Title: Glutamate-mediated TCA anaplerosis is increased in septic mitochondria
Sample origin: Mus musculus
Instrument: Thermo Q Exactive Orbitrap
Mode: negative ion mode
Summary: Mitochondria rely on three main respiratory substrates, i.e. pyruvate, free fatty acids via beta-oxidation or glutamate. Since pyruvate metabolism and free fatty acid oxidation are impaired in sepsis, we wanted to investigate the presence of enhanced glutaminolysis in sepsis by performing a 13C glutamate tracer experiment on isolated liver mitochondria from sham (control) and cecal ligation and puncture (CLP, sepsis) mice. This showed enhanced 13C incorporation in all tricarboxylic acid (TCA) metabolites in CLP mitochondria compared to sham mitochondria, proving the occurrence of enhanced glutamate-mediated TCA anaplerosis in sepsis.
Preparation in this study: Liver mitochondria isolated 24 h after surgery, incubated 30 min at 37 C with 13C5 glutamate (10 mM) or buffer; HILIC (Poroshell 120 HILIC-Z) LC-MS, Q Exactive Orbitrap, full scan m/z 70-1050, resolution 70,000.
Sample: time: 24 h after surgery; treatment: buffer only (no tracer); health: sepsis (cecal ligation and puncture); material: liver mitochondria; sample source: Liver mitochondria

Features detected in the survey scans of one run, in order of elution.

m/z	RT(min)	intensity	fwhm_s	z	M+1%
230.177	10.87	5.5e5	79	-	-
277.087	10.87	4.8e5	14	1	12
199.059	10.87	3.9e5	49	-	-
263.013	10.87	2.8e5	117	-	-
178.052	10.87	2.1e5	203	-	-
78.959	10.88	6.8e5	7	-	-
323.019	10.88	2.0e5	8	-	-
96.970	10.91	8.5e5	39	-	-
427.015	10.94	8.3e5	11	1	13
324.027	10.95	2.7e5	12	-	-
380.989	10.95	1.9e5	9	-	-
345.012	10.96	2.8e6	12	1	10
506.229	10.96	2.7e5	12	1	23
691.029	10.96	2.2e5	9	-	-
405.033	10.97	1.6e6	11	1	13
647.066	10.97	6.8e5	9	1	24
669.047	10.97	5.0e5	9	1	20
375.155	10.97	3.3e5	12	1	19
119.035	10.97	6.7e5	4	-	-
449.060	10.97	2.1e5	9	-	-
293.152	10.98	3.6e6	14	1	16
302.006	10.98	2.3e5	12	-	-
78.959	10.99	6.7e5	21	-	-
246.056	11.00	3.0e5	10	-	-
515.249	11.02	1.9e5	9	-	-
183.028	11.06	4.2e5	100	-	-
309.110	11.07	6.7e5	15	1	18
126.905	11.09	2.3e6	11	-	-
229.070	11.10	1.9e6	43	-	-
105.045	11.13	2.8e5	53	-	-
126.905	11.14	2.9e6	3	-	-
119.035	11.14	6.5e5	4	-	-
230.074	11.14	1.9e5	38	-	-
311.074	11.14	1.8e5	39	-	-
311.160	11.15	5.6e5	20	1	18
230.160	11.18	8.5e5	19	-	-
117.056	11.20	2.2e6	38	-	-
119.035	11.20	6.2e5	6	-	-
245.115	11.22	2.9e6	13	-	-
126.905	11.23	3.5e6	5	-	-
246.119	11.25	3.4e5	13	-	-
126.905	11.27	4.0e6	5	-	-
87.045	11.27	3.2e6	28	-	-
119.035	11.27	5.8e5	14	-	-
362.052	11.29	3.8e6	10	1	11
347.041	11.29	9.6e5	9	1	11
384.034	11.29	4.1e5	9	1	11
281.113	11.32	2.0e5	15	-	-
259.131	11.35	2.5e6	14	1	13
87.045	11.36	3.8e6	5	-	-
260.024	11.40	6.1e5	8	1	8
260.072	11.41	5.0e5	9	1	11
466.269	11.41	3.9e5	16	1	23
219.045	11.41	4.7e5	14	1	8
234.136	11.41	3.6e5	92	1	13
215.185	11.43	8.6e5	79	-	-
296.185	11.45	4.5e5	70	-	-
295.095	11.47	2.8e5	8	1	16
309.110	11.49	6.7e5	11	1	17
119.035	11.50	4.6e5	3	-	-
126.905	11.53	3.4e6	4	-	-
126.905	11.57	3.9e6	2	-	-
126.905	11.62	3.8e6	8	-	-
99.009	11.71	1.6e6	15	1	4
131.035	11.71	9.3e5	15	1	6
213.039	11.72	1.0e6	14	1	8
281.113	11.74	4.6e5	14	1	15
126.905	11.77	3.8e6	4	-	-
119.035	11.77	5.0e5	4	-	-
341.134	11.77	2.0e5	12	1	14
261.129	11.78	2.5e6	15	1	12
260.134	11.78	6.7e5	14	-	-
126.905	11.79	4.2e6	5	-	-
189.035	11.81	2.9e5	12	-	-
373.174	11.81	2.5e5	11	-	-
121.030	11.88	1.6e6	188	-	-
117.929	11.88	3.7e5	24	-	-
116.929	11.89	3.2e6	26	-	-
100.934	11.89	7.7e5	21	-	-
199.059	11.89	4.6e5	45	1	8
172.958	11.89	1.8e5	116	-	-
332.163	11.90	3.9e5	11	1	17
141.014	11.90	1.8e5	25	-	-
200.166	11.95	3.2e5	41	-	-
122.061	11.95	2.3e5	534	-	-
117.056	11.97	2.8e6	45	1	7
119.035	11.97	5.2e5	19	-	-
137.025	11.97	3.1e5	210	-	-
96.977	12.07	4.2e5	73	-	-
300.107	12.14	1.0e6	12	1	12
352.160	12.14	2.7e5	12	-	-
146.083	12.14	2.1e5	9	-	-
116.929	12.15	2.9e6	6	-	-
115.921	12.17	3.4e6	3	-	-
129.056	12.17	1.2e6	14	-	-
116.929	12.20	3.2e6	2	-	-
214.182	12.22	4.2e6	17	-	-
117.056	12.22	1.5e6	4	-	-
212.076	12.26	4.4e6	112	-	-
348.061	12.27	5.2e5	5	-	-
430.232	12.27	1.8e5	11	-	-
346.045	12.28	3.2e5	5	-	-
119.035	12.29	3.6e5	8	-	-
78.959	12.30	3.5e5	6	-	-
450.043	12.30	3.0e5	12	-	-
114.934	12.30	2.1e5	27	-	-
428.061	12.31	4.5e6	11	1	15
78.959	12.31	1.9e5	8	-	-
347.054	12.32	1.0e6	9	-	-
368.039	12.32	6.6e5	11	1	14
380.140	12.32	3.0e5	9	1	18
472.087	12.32	2.1e5	9	-	-
433.052	12.32	1.9e5	118	-	-
212.076	12.33	4.5e6	5	-	-
715.101	12.33	2.0e6	10	1	23
510.064	12.33	6.1e5	12	1	18
737.083	12.33	2.3e5	9	1	24
77.016	12.33	2.2e5	8	-	-
797.103	12.34	2.9e5	10	1	24
1040.173	12.34	2.4e5	7	1	42
116.929	12.35	4.2e6	17	-	-
117.056	12.35	1.3e6	36	-	-
99.926	12.35	1.0e6	33	-	-
130.944	12.35	9.8e5	34	-	-
117.929	12.35	5.1e5	31	1	8
134.895	12.35	3.7e5	8	-	-
78.959	12.36	2.8e5	10	-	-
300.194	12.37	3.7e5	12	1	16
100.934	12.39	9.9e5	34	-	-
96.970	12.42	2.6e5	74	-	-
116.921	12.42	5.3e5	31	1	7
119.035	12.42	3.6e5	3	-	-
113.927	12.44	2.2e5	29	-	-
132.924	12.44	2.1e5	33	-	-
115.921	12.45	4.4e6	5	-	-
280.160	12.46	6.2e5	79	-	-
119.035	12.46	4.0e5	8	-	-
286.178	12.47	2.7e5	11	1	18
352.160	12.48	2.2e5	25	-	-
214.182	12.50	3.6e6	8	-	-
121.030	12.53	1.9e6	96	-	-
114.093	12.53	5.7e5	71	-	-
99.045	12.53	4.5e5	36	-	-
98.972	12.53	3.4e5	53	-	-
218.141	12.57	1.2e6	203	-	-
116.929	12.64	2.1e6	17	-	-
233.061	12.64	7.2e5	13	1	9
119.035	12.64	3.6e5	7	-	-
214.182	12.67	3.3e6	5	-	-
214.182	12.73	3.4e6	4	-	-
267.097	12.73	2.3e5	9	-	-
181.010	12.73	5.2e5	69	1	6
245.115	12.73	3.6e5	9	1	11
397.649	12.74	2.1e5	8	2	47
206.050	12.75	2.2e5	8	-	-
119.035	12.78	3.9e5	6	-	-
286.240	12.81	1.8e5	46	-	-
119.035	12.82	3.8e5	6	-	-
414.237	12.82	2.3e5	10	-	-
322.046	12.86	4.0e5	8	1	10
203.050	12.94	4.4e5	11	1	7
138.056	12.95	3.8e5	13	1	8
169.062	12.95	3.0e5	21	-	-
173.082	12.99	4.1e5	15	-	-
119.035	13.00	3.4e5	9	-	-
158.119	13.10	7.4e5	173	-	-
89.050	13.10	2.4e5	49	-	-
245.115	13.12	3.5e5	10	1	14
119.035	13.13	3.7e5	13	-	-
281.113	13.14	4.8e5	10	1	13
227.105	13.14	3.4e5	10	-	-
267.097	13.14	2.9e5	10	1	15
130.088	13.14	2.1e5	14	-	-
214.182	13.15	3.0e6	31	-	-
259.131	13.15	1.6e6	10	1	13
154.088	13.15	7.2e5	100	-	-
251.052	13.15	2.4e5	39	-	-
169.049	13.16	2.0e6	40	-	-
261.125	13.19	1.9e5	44	-	-
88.049	13.21	2.1e6	45	1	2
108.997	13.25	1.9e5	72	-	-
119.035	13.28	4.0e5	10	-	-
246.982	13.30	3.4e5	68	-	-
304.098	13.32	5.7e5	9	1	12
484.280	13.34	3.3e5	10	-	-
113.022	13.35	7.5e5	107	-	-
297.256	13.38	1.9e5	104	-	-
290.100	13.43	3.1e5	8	1	10
99.007	13.43	2.9e5	69	-	-
117.020	13.44	4.3e6	4	-	-
96.960	13.44	1.3e6	45	-	-
119.035	13.45	3.1e5	9	-	-
213.079	13.46	7.0e5	115	-	-
318.114	13.47	1.1e6	6	1	12
117.020	13.48	4.5e6	2	-	-
73.030	13.48	6.8e5	12	-	-
445.083	13.48	5.1e5	5	1	17
423.101	13.49	3.9e6	12	1	15
145.087	13.49	9.2e5	23	-	-
112.986	13.49	7.3e5	12	-	-
